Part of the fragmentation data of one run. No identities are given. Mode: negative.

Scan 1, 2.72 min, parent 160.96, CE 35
big peaks (above 50% of base peak)	160.87
mid-size peaks (10-50%)	114.87 116.65 124.89
small peaks (below 10%)	59.00 74.75 85.09 87.15 93.03 103.11 103.91 112.81 115.86 121.36 129.24 130.10 132.96 141.78 142.92

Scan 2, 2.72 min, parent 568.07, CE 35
big peaks (above 50% of base peak)	347.79
mid-size peaks (10-50%)	207.06 304.21
small peaks (below 10%)	303.45 324.79 348.79 432.23 498.75 500.73 509.01 510.79 520.73 521.80 522.66

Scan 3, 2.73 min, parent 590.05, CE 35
big peaks (above 50% of base peak)	207.05 303.98 448.93 522.89 531.92
mid-size peaks (10-50%)	449.91 452.79 462.89 496.76 521.82 532.98 542.72 543.99
small peaks (below 10%)	208.13 280.84 290.06 348.77 353.30 366.02 386.77 398.34 450.85 454.05 499.85 502.69 506.65 520.10 521.09 523.70 526.71 541.43 544.76 545.80 559.65 570.57 573.18

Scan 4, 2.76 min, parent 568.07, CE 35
big peaks (above 50% of base peak)	347.86
mid-size peaks (10-50%)	207.05 303.98
small peaks (below 10%)	348.99 416.65 432.63 484.51 498.81 500.65 508.79 511.13 520.75 521.71 548.71

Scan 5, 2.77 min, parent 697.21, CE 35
big peaks (above 50% of base peak)	593.06 599.24
mid-size peaks (10-50%)	206.96 304.08 347.81 538.04 556.29 594.02 600.33 601.38 619.23 629.78 638.92 640.12 640.89 649.62 650.73 651.88 653.00 663.21
small peaks (below 10%)	330.16 416.15 466.75 493.55 538.97 541.19 560.07 561.91 576.29 582.14 583.54 602.33 609.12 619.96 637.81 677.78

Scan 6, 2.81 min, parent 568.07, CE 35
big peaks (above 50% of base peak)	347.86
mid-size peaks (10-50%)	207.12 304.08
small peaks (below 10%)	218.93 322.75 348.89 498.67 500.46 508.44 510.86 520.72 521.90 522.82

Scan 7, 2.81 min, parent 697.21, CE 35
big peaks (above 50% of base peak)	593.00 599.31
mid-size peaks (10-50%)	304.15 347.75 454.93 494.21 537.91 539.14 541.22 574.89 575.88 594.27 600.42 601.34 618.77 619.71 627.83 628.76 640.82 652.94 654.16
small peaks (below 10%)	206.97 270.14 287.11 388.12 451.98 460.04 463.92 559.78 582.25 617.13 638.28 638.92 649.92 651.48 670.93

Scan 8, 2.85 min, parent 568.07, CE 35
big peaks (above 50% of base peak)	347.82
mid-size peaks (10-50%)	206.98 304.10
small peaks (below 10%)	218.91 348.89 487.29 498.73 499.75 501.08 520.67 522.30

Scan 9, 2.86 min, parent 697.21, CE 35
big peaks (above 50% of base peak)	347.86 593.05 599.26 600.15 638.80 652.94
mid-size peaks (10-50%)	206.87 304.11 387.92 503.85 537.83 581.83 583.07 594.09 601.28 619.06 628.34 629.39 639.76 640.75 650.12 651.77 653.85
small peaks (below 10%)	270.31 326.82 426.06 465.11 481.11 494.14 515.14 516.20 540.85 559.53 607.16 670.75 680.50

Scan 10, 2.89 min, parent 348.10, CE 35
big peaks (above 50% of base peak)	207.00 303.98
mid-size peaks (10-50%)	290.89 304.99
small peaks (below 10%)	208.09 278.91

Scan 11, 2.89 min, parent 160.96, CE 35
big peaks (above 50% of base peak)	124.94 160.94
mid-size peaks (10-50%)	117.03 130.96
small peaks (below 10%)	82.86 89.32 100.99 103.04 113.00 116.05 127.02 128.91 129.81 131.78 132.95 141.88 143.04

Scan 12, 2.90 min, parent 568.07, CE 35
big peaks (above 50% of base peak)	347.93
mid-size peaks (10-50%)	207.10 304.07
small peaks (below 10%)	219.07 324.83 416.97 432.88 498.43 500.27 500.90 508.99 520.82 521.78 522.81 550.71

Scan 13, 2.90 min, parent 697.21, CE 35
big peaks (above 50% of base peak)	347.73 592.93 599.30
mid-size peaks (10-50%)	537.89 581.98 594.03 600.28 602.44 626.66 628.84 638.08 638.75 640.84 650.64 652.14 653.25 654.01 673.41
small peaks (below 10%)	206.96 208.01 303.85 331.23 425.61 451.98 538.99 540.68 575.23 601.39 624.01 627.46 630.81 677.39 678.64 679.98 695.70 697.40

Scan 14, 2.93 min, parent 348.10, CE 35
big peaks (above 50% of base peak)	206.97 304.03
mid-size peaks (10-50%)	290.93
small peaks (below 10%)	208.03 278.86 305.09

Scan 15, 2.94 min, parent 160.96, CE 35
big peaks (above 50% of base peak)	125.01 160.95
mid-size peaks (10-50%)	131.11
small peaks (below 10%)	84.94 97.14 100.93 114.85 116.02 117.10 126.12 128.97 130.50 132.84 134.97 141.03 142.96

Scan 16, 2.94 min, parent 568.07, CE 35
big peaks (above 50% of base peak)	347.84
mid-size peaks (10-50%)	206.94 304.01
small peaks (below 10%)	218.82 348.93 416.46 432.82 498.67 499.83 500.73 508.91 510.82 520.85 521.98 522.83

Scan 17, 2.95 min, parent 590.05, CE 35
big peaks (above 50% of base peak)	207.02 304.03 448.84 522.61 531.94
mid-size peaks (10-50%)	520.82 532.91 543.66 544.55
small peaks (below 10%)	207.98 242.01 286.81 305.12 353.79 372.62 391.00 416.82 449.88 452.14 452.79 453.90 462.85 474.23 496.84 510.03 513.99 520.13 542.69 545.65 560.44 568.83 570.88

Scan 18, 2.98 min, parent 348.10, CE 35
big peaks (above 50% of base peak)	206.99 304.01
mid-size peaks (10-50%)	290.94
small peaks (below 10%)	208.05 278.83 305.04

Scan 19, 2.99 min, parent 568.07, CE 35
big peaks (above 50% of base peak)	347.84
mid-size peaks (10-50%)	207.02 303.96
small peaks (below 10%)	348.98 432.53 498.79 500.57 521.16 521.96 522.76

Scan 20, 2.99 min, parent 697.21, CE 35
big peaks (above 50% of base peak)	347.84 593.01 599.25
mid-size peaks (10-50%)	207.17 304.25 349.22 459.81 494.16 541.17 600.14 601.42 619.14 638.73 639.67 640.72 652.98 654.04
small peaks (below 10%)	208.04 363.13 386.87 388.18 470.89 498.25 524.91 537.84 539.12 554.33 563.96 605.75 620.19 628.80 648.91 650.09 651.50 652.33 663.98

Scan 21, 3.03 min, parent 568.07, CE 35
big peaks (above 50% of base peak)	347.88
mid-size peaks (10-50%)	206.99 304.07
small peaks (below 10%)	218.88 305.19 347.28 349.01 498.87 499.61 500.69 508.84 522.31 522.95

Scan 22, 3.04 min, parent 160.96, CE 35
big peaks (above 50% of base peak)	124.89 160.97
mid-size peaks (10-50%)	131.02 132.29
small peaks (below 10%)	73.08 92.74 97.01 97.90 115.83 116.90 126.04 134.08

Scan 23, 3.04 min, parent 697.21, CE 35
big peaks (above 50% of base peak)	347.90 592.95 599.36 600.45 652.96
mid-size peaks (10-50%)	207.07 270.11 304.26 452.09 538.07 541.28 582.13 594.05 601.40 611.92 618.91 628.80 629.88 632.66 638.87 640.16 640.93 650.77 651.67 653.91
small peaks (below 10%)	243.91 286.25 459.82 490.83 494.29 560.28 619.66 625.31 636.91 649.48 667.75

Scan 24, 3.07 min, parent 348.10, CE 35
big peaks (above 50% of base peak)	206.94 304.01
mid-size peaks (10-50%)	290.92
small peaks (below 10%)	208.07 278.79 305.10

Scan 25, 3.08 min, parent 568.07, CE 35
big peaks (above 50% of base peak)	347.81
mid-size peaks (10-50%)	206.91 304.08
small peaks (below 10%)	305.20 349.03 498.77 499.78 500.65 522.13

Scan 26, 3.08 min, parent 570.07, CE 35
big peaks (above 50% of base peak)	347.85
mid-size peaks (10-50%)	207.07 303.90 348.95 500.63
small peaks (below 10%)	305.12 328.01 350.03 433.63 434.82 489.06 501.80 502.56 510.82 512.90 522.83 523.69 525.62

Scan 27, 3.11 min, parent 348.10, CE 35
big peaks (above 50% of base peak)	206.99 304.00
mid-size peaks (10-50%)	290.88
small peaks (below 10%)	208.01 278.88 305.03

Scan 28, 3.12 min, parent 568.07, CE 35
big peaks (above 50% of base peak)	347.81
mid-size peaks (10-50%)	207.05 304.08
small peaks (below 10%)	218.91 322.94 348.71 357.04 499.77 500.82 520.75 521.95 523.69

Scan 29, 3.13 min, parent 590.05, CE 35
big peaks (above 50% of base peak)	207.05 304.14 448.88 522.75 531.88
mid-size peaks (10-50%)	462.95 520.51 521.99 533.13 542.52 545.67
small peaks (below 10%)	278.99 294.67 305.23 323.98 347.97 348.77 384.49 418.87 449.89 464.67 479.05 496.92 498.03 498.87 501.85 504.82 530.95 543.19 544.03 544.74 568.05 570.89

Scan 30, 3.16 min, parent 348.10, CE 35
big peaks (above 50% of base peak)	207.00 304.05
mid-size peaks (10-50%)	290.84
small peaks (below 10%)	208.07 278.86 305.06
